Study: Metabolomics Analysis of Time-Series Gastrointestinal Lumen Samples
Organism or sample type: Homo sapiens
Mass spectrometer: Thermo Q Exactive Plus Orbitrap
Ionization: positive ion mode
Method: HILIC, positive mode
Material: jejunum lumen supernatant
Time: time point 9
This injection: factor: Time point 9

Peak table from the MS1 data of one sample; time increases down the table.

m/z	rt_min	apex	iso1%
95.0494	12.87	5.4e5	-
77.0387	12.92	2.0e6	-
145.1704	12.92	3.1e5	-
60.0448	12.92	8.0e5	-
134.1180	12.92	3.6e5	-
214.0342	12.93	6.4e5	-
214.1504	12.93	4.8e5	-
122.0968	12.97	1.2e6	-
60.0448	12.97	8.9e5	-
88.1123	12.97	5.5e5	-
83.0606	12.97	5.3e5	-
60.0448	13.00	8.7e5	-
83.0606	13.01	5.9e5	-
163.1333	13.02	9.9e5	-
90.0916	13.03	1.4e6	-
60.0448	13.03	7.1e5	-
115.1233	13.05	5.1e5	-
118.0654	13.05	2.4e6	-
167.1548	13.06	5.4e5	-
111.0920	13.07	1.4e6	-
122.0970	13.07	1.1e6	-
77.0387	13.08	1.7e6	-
214.1024	13.08	1.1e6	-
60.0448	13.08	1.0e6	3
116.1073	13.08	5.7e5	-
102.1280	13.09	1.3e6	-
214.0315	13.09	6.5e5	-
139.1234	13.09	1.1e6	-
95.0494	13.09	5.7e5	-
122.0968	13.12	1.2e6	-
60.0448	13.12	8.2e5	-
83.0606	13.14	5.8e5	-
198.1774	13.14	2.0e5	-
111.0920	13.14	1.3e6	-
141.1390	13.14	5.0e5	-
214.0360	13.15	5.0e5	-
61.0400	13.16	3.1e5	-
80.9481	13.16	2.7e5	-
111.0920	13.17	1.3e6	-
102.1280	13.18	1.2e6	-
118.0655	13.19	2.4e6	-
75.1001	13.19	8.9e5	-
198.1775	13.19	2.3e5	-
214.0857	13.20	2.3e6	-
122.0968	13.20	1.2e6	-
115.1233	13.20	4.7e5	-
60.0448	13.20	9.0e5	-
77.0387	13.21	1.8e6	7
75.1000	13.21	8.9e5	-
214.0342	13.21	6.5e5	-
111.0920	13.22	1.4e6	-
139.1234	13.22	1.1e6	-
88.1123	13.22	5.5e5	-
210.1976	13.22	2.1e5	-
113.1076	13.23	2.2e6	-
77.0387	13.23	1.7e6	-
80.9481	13.23	2.9e5	-
83.0606	13.24	6.1e5	-
144.9826	13.24	5.7e5	-
214.1438	13.24	3.4e5	-
101.0798	13.25	3.9e5	-
90.0916	13.26	8.8e5	-
83.0606	13.26	6.6e5	-
102.1280	13.27	1.0e6	-
122.0968	13.27	1.3e6	-
102.1280	13.28	1.1e6	-
83.0606	13.28	6.1e5	-
214.1441	13.28	4.7e5	-
214.0856	13.29	2.3e6	-
142.0042	13.29	1.9e5	-
60.0448	13.30	9.2e5	3
214.0301	13.31	5.4e5	-
77.0387	13.32	1.9e6	-
111.0920	13.33	1.3e6	-
214.1484	13.33	6.4e5	-
139.1234	13.34	1.0e6	-
214.1448	13.34	4.3e5	-
60.0448	13.35	8.4e5	-
83.0606	13.36	6.4e5	-
101.0794	13.36	5.0e5	-
80.9481	13.36	3.3e5	-
163.1333	13.37	9.8e5	-
90.0916	13.38	6.9e5	-
88.1123	13.38	4.5e5	8
83.0606	13.40	6.6e5	-
61.0400	13.40	3.3e5	-
115.1233	13.41	4.3e5	-
77.0387	13.42	2.1e6	7
113.1077	13.42	1.8e6	-
214.1442	13.42	3.8e5	-
197.1679	13.42	1.9e5	-
139.1234	13.43	9.6e5	-
102.1280	13.43	9.2e5	-
144.9826	13.44	5.9e5	-
114.0917	13.44	5.2e5	-
72.0810	13.45	2.1e6	-
90.0916	13.45	5.6e5	-
88.1123	13.45	5.4e5	-
214.0306	13.45	5.0e5	-
83.0606	13.46	6.5e5	-
